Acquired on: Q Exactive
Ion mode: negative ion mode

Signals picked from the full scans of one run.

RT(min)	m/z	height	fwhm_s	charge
11.20	423.000	8.0e5	19	-
11.22	566.047	2.7e6	15	-
11.22	565.050	2.1e6	14	-
11.25	332.063	1.2e6	15	1
11.25	135.071	1.5e6	15	-
11.28	135.035	1.7e6	15	-
11.32	363.038	8.7e5	21	1
11.33	134.989	7.2e5	10	-
11.33	87.009	6.0e5	36	-
11.35	379.033	1.9e6	26	1
11.35	99.009	8.0e5	10	-
11.43	437.019	1.5e6	42	-
11.43	117.019	1.4e6	6	1
11.43	132.030	1.3e6	13	-
11.43	176.033	9.6e5	12	-
11.43	175.036	6.3e5	12	-
11.50	135.036	7.7e5	21	-
11.53	303.084	9.7e5	12	1
11.65	118.999	2.4e6	15	1
11.65	335.007	1.2e6	11	1
11.67	351.039	1.0e6	66	-
11.68	175.025	4.3e6	14	-
11.68	99.009	9.2e5	9	-
11.68	135.025	6.0e5	8	-
11.70	117.019	1.2e6	18	-
11.73	94.981	2.6e6	83	-
11.75	129.020	1.2e6	6	-
11.78	338.067	7.0e5	12	1
11.83	425.039	1.8e6	9	1
11.83	117.019	9.4e5	17	-
11.86	88.988	2.0e6	6	-
11.88	267.036	6.2e5	15	1
11.91	165.041	5.6e6	12	1
11.91	209.031	3.8e6	15	1
11.93	88.988	1.2e7	6	1
11.93	175.025	7.4e6	9	-
11.96	611.149	1.2e7	15	-
11.96	305.069	3.2e6	13	2
11.96	613.146	1.1e6	14	1
11.96	313.005	1.0e6	21	1
11.96	617.156	9.4e5	15	-
12.00	612.151	2.9e6	15	-
12.01	101.025	6.9e5	104	1
12.03	220.940	1.9e6	9	1
12.03	88.988	1.8e7	9	-
12.03	175.025	7.6e6	18	-
12.06	210.973	7.6e5	12	-
12.14	88.988	1.2e7	8	-
12.16	99.009	8.0e5	38	-
12.16	128.036	6.0e5	9	-
12.19	117.019	8.0e5	20	-
12.21	409.044	6.0e5	15	1
12.23	304.983	7.3e5	9	1
12.24	483.959	4.3e6	15	1
12.24	482.962	2.4e6	15	-
12.24	96.960	1.1e6	12	-
12.24	505.927	8.6e5	17	1
12.24	391.033	6.9e5	15	-
12.34	89.025	8.9e5	22	-
12.39	338.990	7.4e5	22	1
12.44	191.020	3.1e7	22	1
12.47	111.009	2.1e6	29	1
12.52	481.978	7.9e5	17	-
12.52	483.972	7.4e5	15	1
12.52	482.975	6.4e5	16	-
12.60	89.025	8.6e5	203	-
12.60	99.009	8.0e5	327	-
12.60	117.019	7.6e5	20	-
12.67	175.025	9.2e6	37	1
12.67	247.010	8.0e5	14	1
12.78	117.020	6.7e5	16	-
12.80	129.020	2.1e6	167	1
12.83	173.010	2.3e6	28	1
12.98	304.062	6.1e5	14	-
13.04	94.981	2.2e6	39	-
13.17	116.983	1.4e6	20	1
13.19	524.975	8.9e5	20	-
13.19	521.984	7.8e5	19	1
13.32	117.019	7.3e5	26	-
13.40	189.005	2.5e6	16	1
13.55	147.030	5.9e5	9	-
13.63	175.025	4.0e6	38	-
13.66	173.010	1.1e6	22	-
13.79	127.004	2.2e6	15	1
13.79	135.030	1.6e6	23	-
13.79	145.015	7.5e5	125	1
13.81	117.020	7.7e5	25	-
13.89	94.981	2.3e6	11	-
13.92	342.045	9.3e5	17	-
13.94	320.063	1.6e7	12	1
13.94	240.052	8.6e5	12	1
13.94	302.052	6.3e6	12	1
14.04	94.981	2.2e6	8	-
14.12	173.105	3.4e6	23	1
14.12	135.030	1.4e6	12	-
14.12	173.010	1.4e6	63	-
14.12	131.083	6.3e5	21	-
14.12	147.030	6.1e5	82	-
14.14	183.113	1.2e6	23	-
14.25	94.981	2.2e6	11	-
14.25	172.958	8.0e5	49	-
14.25	117.019	6.4e5	8	-
14.37	117.020	6.5e5	8	-
14.48	94.981	2.1e6	57	-
14.48	117.020	6.6e5	62	-
15.18	175.025	1.8e6	42	-
15.44	172.958	7.6e5	168	-
15.77	175.025	1.5e6	76	-
15.77	117.020	6.3e5	23	-
15.93	117.020	6.0e5	6	-
15.95	135.030	1.0e6	11	-
15.98	94.981	1.9e6	16	-
16.11	94.981	1.8e6	6	-
16.16	129.020	9.4e5	154	-
16.26	135.030	1.0e6	19	-
16.76	135.030	1.0e6	22	-
16.83	94.981	1.8e6	37	-
16.99	175.025	6.6e5	6	-
17.09	175.025	6.7e5	71	-
17.22	117.020	5.9e5	6	-
17.40	135.030	9.6e5	8	-
17.77	194.906	2.1e6	109	-
17.87	135.030	1.0e6	34	-
18.10	116.929	2.0e6	93	-
18.13	100.986	2.1e6	6	-
18.13	117.020	6.5e5	36	-
18.20	162.960	1.4e7	5	-
18.23	166.958	7.8e6	6	-
18.33	94.981	2.1e6	65	-
18.38	117.019	7.1e5	56	-
18.40	82.975	9.2e5	12	-
18.42	719.267	9.4e5	20	-
18.42	269.959	6.2e5	29	-
18.45	272.922	1.6e6	8	-
18.45	873.385	6.3e5	17	-
18.47	368.385	1.6e6	27	-
18.47	188.940	4.7e7	34	1
18.47	122.968	3.8e7	38	-
18.47	166.958	1.8e7	34	1
18.47	100.986	1.6e7	42	1
18.47	145.984	3.5e6	22	-
18.47	401.872	3.0e6	27	-
18.47	144.976	2.4e6	17	-
18.47	453.851	1.8e6	21	-
18.47	96.988	1.2e6	39	-
18.47	124.002	7.6e5	38	-
18.49	686.282	6.7e5	22	-
18.50	546.825	8.8e6	26	-
18.50	80.012	3.0e6	34	-
18.50	204.971	2.8e6	32	1
18.50	295.907	1.9e6	29	-
18.50	877.715	1.6e6	23	1
18.50	184.968	1.3e6	38	-
18.50	908.713	1.3e6	22	-
18.50	754.089	1.2e6	17	-
18.50	526.829	1.1e6	20	-
18.50	140.978	1.1e6	32	-
18.50	758.760	1.0e6	22	-
18.50	838.064	8.2e5	22	-
18.50	864.725	8.0e5	22	-
18.50	950.695	8.0e5	20	1
18.50	732.096	7.4e5	25	-
18.50	633.298	6.1e5	23	2
18.50	825.232	6.1e5	15	-
18.50	792.247	5.9e5	20	-
18.50	295.406	5.9e5	25	-
18.52	162.960	6.9e7	35	1
18.52	268.925	1.4e7	29	-
18.52	824.731	1.0e7	23	1
18.52	718.765	8.2e6	23	1
18.52	930.695	5.3e6	22	1
18.52	665.782	4.9e6	23	1
18.52	738.761	4.1e6	20	1
18.52	791.745	2.7e6	20	1
18.52	270.943	2.4e6	29	1
18.52	348.388	1.9e6	24	2
18.52	376.908	1.9e6	24	1
18.52	844.730	1.8e6	22	-
18.52	202.953	1.3e6	31	-
18.52	482.872	1.3e6	22	-
18.52	789.410	1.3e6	19	-
18.52	82.975	1.2e6	10	-
18.52	767.420	1.0e6	20	-
18.52	802.743	1.0e6	23	-
18.52	666.283	1.0e6	19	2
18.52	171.961	9.9e5	31	-
18.52	277.925	9.3e5	24	-
18.52	206.950	8.9e5	35	-
18.52	480.854	8.0e5	26	-
18.52	860.054	7.7e5	20	-
18.52	683.445	7.6e5	16	-
18.52	739.263	6.0e5	23	2
18.54	228.932	7.7e7	31	1
18.54	400.869	5.8e7	27	-
18.54	294.904	5.3e7	29	-
18.54	334.897	4.9e7	28	1
18.54	440.861	2.2e7	27	1
18.54	347.887	2.0e7	26	1
18.54	367.883	1.8e7	25	-
18.54	612.801	1.6e7	25	1
